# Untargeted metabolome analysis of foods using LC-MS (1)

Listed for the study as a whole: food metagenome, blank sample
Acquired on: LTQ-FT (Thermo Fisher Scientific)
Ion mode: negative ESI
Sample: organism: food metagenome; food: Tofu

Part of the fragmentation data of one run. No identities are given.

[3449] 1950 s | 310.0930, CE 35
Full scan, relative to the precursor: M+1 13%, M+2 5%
# m/z 相対強度
128.9326 41
160.0207 22
174.1192 4
180.1156 7
202.0652 10
214.0416 4
232.0353 3
292.0844 100

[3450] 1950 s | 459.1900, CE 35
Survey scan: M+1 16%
# m/z 相対強度
148.9977 3
177.1404 32
178.9525 4
180.9017 3
193.2477 6
217.1667 7
221.0287 6
235.1040 7
261.1434 19
279.1329 52
291.1694 6
323.1552 6
330.0873 8
395.1652 3
396.2650 7
413.1169 18
415.3503 7
439.2488 6
441.1867 100

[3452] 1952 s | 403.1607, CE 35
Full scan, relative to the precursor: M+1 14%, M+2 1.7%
# m/z 相対強度
119.0036 13
121.1163 4
130.8795 15
143.0015 9
144.8816 8
161.1011 53
162.9813 25
167.0057 10
179.0818 86
191.0714 6
197.0855 15
203.0365 3
205.0289 9
221.1133 33
223.0980 12
241.0912 39
307.1854 4
359.2578 10
385.2839 100

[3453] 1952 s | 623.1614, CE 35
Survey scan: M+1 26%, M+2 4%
# m/z 相対強度
415.1968 100

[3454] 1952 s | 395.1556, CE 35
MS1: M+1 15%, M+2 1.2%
# m/z 相対強度
124.9503 33
126.0459 18
142.9268 9
184.9616 5
205.9222 13
234.1971 12
247.2532 6
248.1025 6
251.2023 42
252.1238 38
276.0686 11
276.9825 6
285.2821 4
288.0471 4
293.0674 42
294.1085 100
299.3321 3
303.2575 8
304.3518 15
316.2455 5
319.3129 4
320.1422 22
328.7666 4
334.1597 31
337.3130 4
342.3053 3
349.9869 13
352.2528 41
360.3968 11
377.3008 23
378.1953 26

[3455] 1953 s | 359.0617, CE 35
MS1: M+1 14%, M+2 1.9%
# m/z 相対強度
129.0330 5
146.9189 8
172.9003 12
190.9486 100
192.0549 29
197.0032 5
198.0430 4
209.0864 4
341.0068 23
342.0822 28

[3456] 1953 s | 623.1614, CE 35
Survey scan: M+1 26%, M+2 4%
# m/z 相対強度
415.1873 100
416.2098 52

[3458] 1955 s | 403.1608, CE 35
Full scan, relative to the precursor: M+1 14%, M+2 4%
# m/z 相対強度
118.9925 4
130.9466 12
142.9513 10
145.0474 8
161.0685 42
163.0778 29
167.0015 8
179.0041 62
187.0584 3
197.0723 11
204.9743 12
221.0645 24
223.1010 9
234.9902 4
241.1331 42
357.1055 7
359.3394 13
385.1868 100

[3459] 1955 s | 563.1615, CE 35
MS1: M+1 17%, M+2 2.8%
# m/z 相対強度
419.2704 100
461.0851 6

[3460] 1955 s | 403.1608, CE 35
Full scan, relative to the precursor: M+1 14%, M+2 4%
# m/z 相対強度
179.1338 4
320.2025 100
385.2212 6

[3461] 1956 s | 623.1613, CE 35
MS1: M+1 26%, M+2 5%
# m/z 相対強度
415.1680 100
416.2723 39

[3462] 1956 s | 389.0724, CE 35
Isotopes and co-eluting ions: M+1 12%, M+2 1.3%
# m/z 相対強度
128.9353 6
147.0489 12
172.9770 11
173.9544 4
190.9786 100
192.0311 46
198.0696 4
209.0617 5
344.1234 4
371.0260 16
372.0386 27
